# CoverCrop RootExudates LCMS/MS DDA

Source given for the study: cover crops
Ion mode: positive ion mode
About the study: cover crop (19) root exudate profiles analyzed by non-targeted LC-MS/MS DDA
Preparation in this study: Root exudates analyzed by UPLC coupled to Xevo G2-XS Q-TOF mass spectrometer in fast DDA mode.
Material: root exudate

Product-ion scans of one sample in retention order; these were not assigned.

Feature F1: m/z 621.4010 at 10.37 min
Tall (over 30%): 171.1047 / 193.1007 / 231.1479 / 285.1243 / 302.0728 / 347.1390 / 360.7699 / 384.2563 / 500.3143 / 506.9553 / 510.2281 / 540.0855 / 561.3685 / 562.2505 / 585.4028 / 600.3722 / 609.8521 / 618.1533

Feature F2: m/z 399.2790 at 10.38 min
Tall (over 30%): 137.1380 / 206.1041 / 359.1957 / 359.2372 / 391.8827

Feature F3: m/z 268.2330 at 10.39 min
Tall (over 30%): 186.1833 / 186.1918 | Medium (5 to 30%): 88.0751 / 88.0828 / 102.0918 / 187.1859 / 187.1949 | Short (up to 5%): 83.0931 / 95.0897 / 109.0584 / 144.1374 / 144.1452 / 187.0344

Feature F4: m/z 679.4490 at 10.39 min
Tall (over 30%): 133.0869 / 165.0681 / 221.1428 / 262.9915 / 265.8221 / 291.2350 / 335.1552 / 383.0407 / 387.0528 / 391.0971 / 438.7114 / 536.3323 / 552.1518 / 573.3831 / 592.8742 / 620.4072 / 639.0674 / 663.2742

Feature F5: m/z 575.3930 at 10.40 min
Tall (over 30%): 123.0823 / 155.0124 / 263.0670 / 359.2180 / 386.1238 / 405.2274 / 424.8938 / 438.3841 / 451.4005 / 546.3472 / 546.3693 / 546.8546 | Medium (5 to 30%): 229.1618 / 250.1758 / 277.1939 / 388.9817 / 418.4969 / 564.4747

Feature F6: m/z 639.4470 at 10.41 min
Tall (over 30%): 99.0883 / 115.0682 / 117.0942 / 141.1371 / 157.1248 / 211.2149 / 234.1767 / 254.9922 / 256.1313 / 270.1487 / 428.2209 / 473.3331 / 504.3304 / 537.0156 / 545.3018 / 563.9950 | Medium (5 to 30%): 211.1357 / 316.1990

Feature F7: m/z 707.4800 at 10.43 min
Tall (over 30%): 133.0874 / 218.9343 / 237.1348 / 247.1246 / 289.1454 / 364.2563 / 402.0179 / 409.3015 / 446.7792 / 474.0006 / 497.7596 / 515.2565 / 552.0768 / 615.4385 / 649.4032 / 650.4481 / 667.3636 / 699.2574

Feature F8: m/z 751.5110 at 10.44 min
Tall (over 30%): 751.5182 | Short (up to 5%): 175.0353 / 219.8102 / 265.1139 / 340.2091 / 365.2693 / 453.2611 / 454.3515 / 465.7881 / 487.1319 / 550.4401 / 563.0654 / 563.7117 / 578.4927 / 595.1157 / 620.0395 / 683.4361 / 707.1371

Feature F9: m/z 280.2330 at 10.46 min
Tall (over 30%): 81.0695 / 81.0761 / 93.0702 / 95.0863 / 105.0709 / 109.1004 / 133.1015 / 202.0537 | Medium (5 to 30%): 67.0547 / 69.0684 / 79.0543 / 83.0867 / 91.0533 / 100.0748 / 119.0813 / 123.1182 / 135.1164 / 161.1362

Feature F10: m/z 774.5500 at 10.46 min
Tall (over 30%): 101.0604 | Medium (5 to 30%): 59.0541 / 102.0644 / 117.0970 / 134.0898 / 159.1024 / 175.0994 / 217.1373 / 217.1476 / 274.8016 / 291.1948 / 408.2943 / 425.2177 / 587.0999 / 681.3567 / 689.2483 / 734.1433 / 757.5472

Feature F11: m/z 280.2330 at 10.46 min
Tall (over 30%): 67.0543 / 79.0557 / 81.0701 / 93.0712 / 95.0864 / 105.0712 / 109.1009 / 119.0878 / 133.1030 / 147.1172 / 202.0511 | Medium (5 to 30%): 81.0762 / 83.0854 / 91.0535 / 121.0992 / 163.1499 / 175.1511 / 201.0429

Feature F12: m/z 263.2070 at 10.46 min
Tall (over 30%): 81.0703 / 91.0550 / 95.0858 / 107.0837 / 109.1027 | Medium (5 to 30%): 67.0559 / 79.0541 / 80.0669 / 81.0653 / 93.0678 / 97.0681 / 105.0695 / 118.0886 / 119.0886 / 133.1046 / 135.1150 / 147.1153 / 163.1430

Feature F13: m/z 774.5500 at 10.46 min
Tall (over 30%): 101.0608 | Medium (5 to 30%): 101.0690 / 117.0938 / 159.1077 / 175.1371 / 217.1435 / 217.1572 / 275.1799 / 275.1906 / 487.0985 / 644.3307 / 691.4277 / 703.3113 / 757.5294 / 774.5419 | Short (up to 5%): 427.2550 / 553.0266 / 604.9983

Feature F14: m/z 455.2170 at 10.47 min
Tall (over 30%): 137.0599 / 138.0642 / 138.0708 / 184.1593 / 193.0445 / 194.0967 / 209.0558 / 238.1276 / 240.1666 / 245.1376 / 318.9693 / 340.1081 / 372.9850 / 373.2885 / 414.2769 / 415.2298 / 415.2664 / 417.3724

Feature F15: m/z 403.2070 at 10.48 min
Tall (over 30%): 111.0047 / 129.0122 / 129.0176 / 129.0261 / 139.0027 / 157.0165 / 185.0812 | Medium (5 to 30%): 111.0149 / 130.0140 / 139.0102 / 185.0948 / 203.0941 / 243.1796 / 269.1730 / 313.2148 / 346.2418 / 357.2269 / 363.1901

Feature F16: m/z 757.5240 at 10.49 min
Tall (over 30%): 101.0598 | Medium (5 to 30%): 86.9715 / 117.0981 / 159.1012 / 160.1160 / 161.1091 / 175.1380 / 218.1449 / 275.1939 / 309.2332 / 414.8360 / 426.3092 / 528.3734 / 600.1747 / 667.0344 / 717.2845 | Short (up to 5%): 258.1767 / 356.0303

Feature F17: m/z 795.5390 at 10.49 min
Tall (over 30%): 795.5450 | Short (up to 5%): 96.9270 / 140.0712 / 380.0818 / 386.7788 / 391.7546 / 453.1523 / 476.2841 / 501.0689 / 513.0558 / 542.1724 / 545.4678 / 568.2078 / 609.2342 / 618.9828 / 659.2319 / 718.3849 / 759.5428

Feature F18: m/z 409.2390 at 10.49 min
Tall (over 30%): 84.0804 / 138.0380 / 145.1047 / 173.0065 / 174.0058 / 184.0190 / 191.1399 / 195.0753 / 199.1493 / 219.0920 / 223.1534 / 286.1389 / 287.1353 / 305.2358 / 349.1495 / 368.1692 / 368.2003 / 393.1649

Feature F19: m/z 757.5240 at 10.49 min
Tall (over 30%): 101.0609 | Medium (5 to 30%): 102.0639 / 117.0928 / 159.1389 / 217.1402 / 641.1530 | Short (up to 5%): 159.1041 / 159.1464 / 233.1710 / 275.1967 / 327.1874 / 366.1227 / 367.2066 / 378.8608 / 546.8354 / 559.1401 / 716.9562 / 719.7222

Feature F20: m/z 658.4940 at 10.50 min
Tall (over 30%): 89.0611 / 133.0874 / 177.1132 / 641.4772 / 641.4939 | Medium (5 to 30%): 85.1029 / 89.0685 / 103.0375 / 113.1395 / 119.0703 / 131.0711 / 161.1189 / 221.1315 / 258.2560 / 283.9865 / 390.0230 / 397.2603 / 460.2815

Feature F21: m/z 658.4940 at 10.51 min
Tall (over 30%): 89.0581 / 133.0848 / 641.4913 | Medium (5 to 30%): 103.0409 / 131.0718 / 133.0981 / 177.1090 / 178.1162 / 205.1517 / 257.2708 / 267.1724 / 271.2680 / 315.2873 / 397.2451 / 415.2702 / 459.2936 / 597.4695 / 642.4771

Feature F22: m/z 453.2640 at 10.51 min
Tall (over 30%): 136.9190 / 137.0612 / 190.1546 / 216.9180 / 229.0839 / 266.2025 / 266.9950 / 270.9172 / 271.1289 / 315.0919 / 320.9939 / 347.1908 / 351.1952 / 367.6898 / 371.1272 / 375.3195 / 413.1998 / 444.2196

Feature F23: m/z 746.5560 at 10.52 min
Tall (over 30%): 73.0690 / 89.0638 / 113.1328 / 133.0813 / 133.0880 / 175.0966 / 177.1123 / 195.0097 / 233.1862 / 315.2795 / 547.3411 / 557.0609 / 700.2113 / 729.5211 / 729.5596 / 730.5148 | Medium (5 to 30%): 315.2953 / 527.3607

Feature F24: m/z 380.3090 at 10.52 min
Tall (over 30%): 89.0605 / 133.0856 | Medium (5 to 30%): 57.0741 / 58.0784 / 62.9850 / 85.1035 / 97.0937 / 107.0748 / 149.1383 / 150.0247 / 151.0930 / 169.1929 / 175.0844 / 195.1222 / 213.1663 / 253.1904 / 339.2025 / 380.3053

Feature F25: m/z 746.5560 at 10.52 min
Tall (over 30%): 113.1266 / 113.1348 / 133.0836 / 133.0901 / 177.1113 / 177.1233 / 191.0997 / 221.1455 / 315.2910 / 547.3220 / 547.3451 / 729.5368 / 730.5414 / 746.5629 | Medium (5 to 30%): 103.0456 / 183.2138 / 195.9890 / 667.5052

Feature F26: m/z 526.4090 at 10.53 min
Tall (over 30%): 89.0659 / 133.0861 / 177.1139 | Medium (5 to 30%): 71.0867 / 89.0547 / 89.0605 / 125.1399 / 177.1046 / 221.1469 / 239.1485 / 283.1695 / 327.2031 / 358.2424 / 385.1928 / 445.2866 / 445.8147 / 446.2876 / 509.4160

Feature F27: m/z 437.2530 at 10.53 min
Tall (over 30%): 99.0818 / 99.1134 / 133.0793 / 133.0911 / 141.1688 / 151.1043 / 177.1075 / 207.1059 / 213.0544 / 233.1988 / 239.1447 / 240.0214 / 267.2052 / 291.2246 / 341.0862 / 355.2056 / 396.2014 / 396.2648

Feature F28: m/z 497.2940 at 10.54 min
Tall (over 30%): 133.0937 / 137.0698 / 157.0595 / 179.1781 / 231.0339 / 266.1453 / 273.1478 / 287.1858 / 298.2292 / 302.1730 / 306.9931 / 383.1185 / 387.1505 / 399.3349 / 436.2827 / 454.3529 / 456.2763 / 480.4771

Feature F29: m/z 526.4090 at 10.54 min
Tall (over 30%): 89.0589 / 133.0872 | Medium (5 to 30%): 89.0666 / 99.1189 / 113.1412 / 117.0909 / 127.1529 / 177.1141 / 195.1242 / 207.1021 / 221.1376 / 271.3384 / 315.2985 / 327.2054 / 446.2972 / 485.3448 / 509.4033 / 510.4103

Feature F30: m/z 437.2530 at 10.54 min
Tall (over 30%): 85.1084 / 89.0578 / 133.0850 / 133.0956 / 139.0349 / 197.0240 / 229.1911 / 317.9468 / 356.3368 | Medium (5 to 30%): 184.8965 / 197.0355 / 287.1541 / 323.9155 / 338.1759 / 355.1403 / 377.3227 / 396.2489 / 409.2070

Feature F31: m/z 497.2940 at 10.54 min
Tall (over 30%): 133.0950 / 165.1246 / 177.0405 / 219.8882 / 225.1390 / 237.1504 / 243.0822 / 252.1784 / 303.0449 / 354.8988 / 357.1672 / 413.2231 / 414.9253 / 429.7783 / 463.2624 / 479.2818 / 480.4338 / 488.8021

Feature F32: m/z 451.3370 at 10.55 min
Tall (over 30%): 89.0620 / 133.0867 | Medium (5 to 30%): 71.0878 / 71.0916 / 134.0896 / 331.2084 / 407.3409 | Short (up to 5%): 85.1061 / 88.1214 / 107.9712 / 127.1459 / 171.0302 / 213.2272 / 327.1208 / 368.3169 / 370.2119 / 385.2736 / 410.1453

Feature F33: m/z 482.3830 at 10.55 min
Tall (over 30%): 133.0876 | Medium (5 to 30%): 89.0610 / 135.9316 / 139.0434 / 177.1057 / 177.1133 / 195.1219 / 200.1980 / 239.1449 / 257.1645 / 283.1758 / 283.1938 / 295.0015 / 442.2985 / 454.3118 / 465.3684 / 465.3951 / 465.4317

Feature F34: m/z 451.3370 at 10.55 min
Tall (over 30%): 89.0602 / 133.0819 / 133.0905 | Medium (5 to 30%): 71.0884 / 73.0682 / 85.1024 / 85.1081 / 117.0901 / 127.1608 / 164.9304 / 195.1251 / 411.2706 | Short (up to 5%): 87.0424 / 125.1279 / 177.1240 / 215.1335 / 351.2035 / 411.2418

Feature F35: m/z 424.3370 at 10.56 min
Tall (over 30%): 89.0594 / 133.0850 | Medium (5 to 30%): 85.1062 / 113.1366 / 134.0883 / 182.0160 / 182.9267 / 239.1415 / 239.1601 / 240.1600 / 257.2582 / 346.1868 / 385.1878 / 396.2848 | Short (up to 5%): 62.9845 / 100.1212 / 117.0931 / 151.1022

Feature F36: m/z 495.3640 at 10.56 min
Tall (over 30%): 89.0606 / 133.0877 | Medium (5 to 30%): 71.0858 / 73.0663 / 85.1029 / 99.1196 / 117.0925 / 177.1162 / 228.0129 / 477.3297 | Short (up to 5%): 71.0931 / 91.0823 / 219.1116 / 327.1799 / 389.9593 / 459.3926 / 467.3032 / 495.3628

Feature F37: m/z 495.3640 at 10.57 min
Tall (over 30%): 89.0576 / 89.0633 / 133.0871 | Medium (5 to 30%): 57.0736 / 71.0847 / 83.0906 / 85.1029 / 117.0972 / 177.1127 | Short (up to 5%): 99.1198 / 111.1140 / 113.1385 / 127.1460 / 142.1619 / 169.1936 / 177.1238 / 239.1591 / 451.3592

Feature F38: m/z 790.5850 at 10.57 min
Tall (over 30%): 133.0875 / 790.5869 | Medium (5 to 30%): 89.0588 / 117.0862 / 127.1514 / 177.1091 / 177.1196 / 221.1377 / 227.1491 / 265.1597 / 265.1706 / 316.2921 / 482.5680 / 553.4310 / 616.7061 / 773.5730 / 774.5777 / 785.7278

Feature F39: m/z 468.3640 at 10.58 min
Tall (over 30%): 89.0600 / 133.0868 | Medium (5 to 30%): 71.0903 / 85.1003 / 111.1182 / 113.1355 / 134.0906 / 177.1105 / 177.1187 / 283.1742 / 451.3639 | Short (up to 5%): 83.0899 / 99.1169 / 169.1933 / 220.1452 / 221.1323 / 283.1903 / 392.1588

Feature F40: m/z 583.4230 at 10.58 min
Tall (over 30%): 89.0604 / 133.0868 | Medium (5 to 30%): 85.0982 / 87.0453 / 89.0653 / 113.1368 / 117.0866 / 117.0933 / 119.0920 / 134.0880 / 177.1133 / 221.1321 / 239.1590 / 301.2680 / 539.4244 | Short (up to 5%): 57.0747 / 73.0690 / 526.2573

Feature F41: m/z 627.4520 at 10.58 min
Tall (over 30%): 89.0612 / 133.0867 | Medium (5 to 30%): 71.0826 / 87.0406 / 131.0757 / 134.0901 / 138.0605 / 169.1975 / 177.1069 / 177.1227 / 221.1377 / 264.0424 / 371.2442 / 385.1849 / 455.3853 / 585.2293 / 609.3234 / 611.2011

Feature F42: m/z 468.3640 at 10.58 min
Tall (over 30%): 89.0614 / 133.0870 | Medium (5 to 30%): 89.0558 / 90.0691 / 117.0943 / 177.1085 / 177.1173 / 213.2230 / 283.1874 | Short (up to 5%): 97.1044 / 169.1875 / 169.1982 / 283.1601 / 283.1773 / 323.8497 / 345.1911 / 428.1862 / 451.3663

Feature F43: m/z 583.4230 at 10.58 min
Tall (over 30%): 89.0607 / 133.0866 | Medium (5 to 30%): 71.0849 / 90.0688 / 99.1179 / 117.0889 / 117.0955 / 134.0890 / 169.1939 / 177.1113 / 177.1224 / 221.1464 / 257.2490 / 351.1979 / 521.3148 | Short (up to 5%): 85.1005 / 87.0467 / 203.1431

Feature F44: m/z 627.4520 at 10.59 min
Tall (over 30%): 133.0876 | Medium (5 to 30%): 85.1009 / 87.0432 / 89.0574 / 89.0653 / 97.1030 / 117.0909 / 131.0661 / 134.0865 / 177.1110 / 177.1211 / 213.2186 / 223.1536 / 257.2454 / 257.2595 / 301.2768 / 471.1132 / 545.7492

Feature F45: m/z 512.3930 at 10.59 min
Tall (over 30%): 89.0592 / 133.0861 / 177.1116 | Medium (5 to 30%): 85.1005 / 117.0893 / 134.0929 / 169.1952 / 177.1217 / 213.2241 / 239.1475 / 257.2490 / 327.2059 | Short (up to 5%): 71.0921 / 85.1076 / 113.1377 / 169.2039 / 175.0937 / 283.1754

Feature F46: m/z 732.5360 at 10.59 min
Tall (over 30%): 133.0860 / 177.1127 / 257.2476 / 715.5164 / 732.5459 | Medium (5 to 30%): 89.0600 / 89.0654 / 117.0900 / 169.1973 / 213.2212 / 221.1371 / 224.9165 / 265.1622 / 301.2758 / 309.1945 / 353.2092 / 715.5466 / 716.5294

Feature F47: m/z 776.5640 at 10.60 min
Tall (over 30%): 89.0595 / 133.0828 / 133.0906 / 177.1124 / 257.2504 / 301.2733 / 759.5441 / 759.5660 / 760.5576 | Medium (5 to 30%): 133.0963 / 178.1155 / 213.2208 / 221.1492 / 258.2533 / 265.1657 / 302.2730 / 591.3518 / 760.5252

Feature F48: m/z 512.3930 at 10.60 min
Tall (over 30%): 89.0604 / 133.0867 | Medium (5 to 30%): 71.0864 / 117.0940 / 177.1119 / 177.1203 / 257.2460 / 257.2563 / 258.2614 / 327.2064 | Short (up to 5%): 57.0718 / 85.1040 / 99.1170 / 111.1132 / 169.1959 / 213.2207 / 283.1744 / 327.1893

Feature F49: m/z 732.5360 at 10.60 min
Tall (over 30%): 89.0599 / 133.0859 / 177.1095 / 221.1391 / 257.2485 / 301.2738 / 715.5250 / 716.5295 | Medium (5 to 30%): 97.1038 / 117.0895 / 161.1158 / 161.1223 / 177.1201 / 213.2202 / 213.2321 / 265.1685 / 309.1938 / 547.3337

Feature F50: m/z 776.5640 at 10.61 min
Tall (over 30%): 776.5718 | Medium (5 to 30%): 89.0546 / 89.0619 / 133.0882 / 177.1105 / 213.2204 / 221.1389 / 257.2458 / 258.2539 / 301.2727 / 353.2310 / 759.5446 / 760.5430 / 760.5665 | Short (up to 5%): 131.0734 / 265.1690 / 301.2893 / 591.3654

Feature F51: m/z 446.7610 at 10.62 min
Tall (over 30%): 140.0700 / 166.1247 / 186.0739 / 249.1535 / 301.1928 / 321.2079 / 341.2114 / 346.2883 / 365.2254 / 366.3244 / 387.2994 / 391.1104 / 391.2508 / 405.3154 / 406.2758 / 407.2170 / 407.3065 / 413.2189

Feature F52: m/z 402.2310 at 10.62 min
Tall (over 30%): 105.0696 / 120.0476 / 135.1191 / 191.1407 / 267.1913 / 361.2157 / 367.4226 / 370.2631 | Medium (5 to 30%): 85.1035 / 123.1167 / 224.0615 / 315.1855 / 321.2036 / 344.2563 / 345.2492 / 357.2378 / 362.2332 / 366.4241

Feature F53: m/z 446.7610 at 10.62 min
Tall (over 30%): 248.1720 / 268.7193 / 294.2629 / 406.2096 / 407.2964 | Medium (5 to 30%): 133.0827 / 219.2104 / 239.0971 / 263.0709 / 283.1941 / 298.9645 / 300.2353 / 328.0147 / 365.2102 / 390.1857 / 406.2772 / 428.3062 / 430.2233

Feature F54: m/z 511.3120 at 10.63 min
Tall (over 30%): 83.0885 / 87.0846 / 133.0819 / 297.1981 / 312.2940 / 312.3110 / 413.1918 / 467.8006 / 494.3094 / 509.6804 | Medium (5 to 30%): 204.0794 / 242.0940 / 287.1321 / 312.2018 / 314.3324 / 468.4900 / 470.2526 / 501.9637

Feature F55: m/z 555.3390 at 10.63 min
Tall (over 30%): 133.0865 / 221.1379 / 390.2714 / 412.8963 / 545.5083 | Medium (5 to 30%): 83.0875 / 214.1759 / 279.0956 / 303.1583 / 429.2524 / 430.4180 / 545.9207

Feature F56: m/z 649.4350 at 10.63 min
Tall (over 30%): 343.2390 | Medium (5 to 30%): 177.1185 / 191.0323 / 197.9082 / 252.8926 / 265.1415 / 361.0005 / 362.2217 / 392.0935 / 414.3387 / 435.2886 / 442.2870 / 552.5546 / 569.1918 / 608.4390 / 608.6684 / 619.3924 / 620.3718

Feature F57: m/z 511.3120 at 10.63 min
Tall (over 30%): 189.0934 / 312.3063 / 313.3094 / 319.2606 / 340.2429 / 429.3896 / 430.9175 / 431.3876 / 432.0435 / 438.7616 / 470.6743 / 486.4168

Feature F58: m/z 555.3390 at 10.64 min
Tall (over 30%): 107.0940 / 117.0878 / 133.0939 / 177.1143 / 223.0751 / 357.1967 / 457.2300 / 482.3013 / 511.3473 / 519.3347

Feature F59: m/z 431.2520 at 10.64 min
Tall (over 30%): 83.0513 / 162.9894 / 174.1464 / 181.1040 / 207.1014 / 263.1523 / 291.2027 / 366.2304 / 371.1640 / 391.1697 / 391.2761 / 391.3007 / 392.0478 / 397.2902 / 413.3259 / 415.2270 / 431.2576 | Medium (5 to 30%): 303.2177

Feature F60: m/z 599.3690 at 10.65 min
Tall (over 30%): 133.0907 / 213.2203 / 241.1176 / 388.9959 / 494.2697 / 518.9661 / 577.8033 | Medium (5 to 30%): 90.9769 / 133.0846 / 257.1302 / 407.1065 / 415.2643 / 519.2770 / 546.3134 / 548.7969 / 558.2158 / 578.0297 / 592.3246
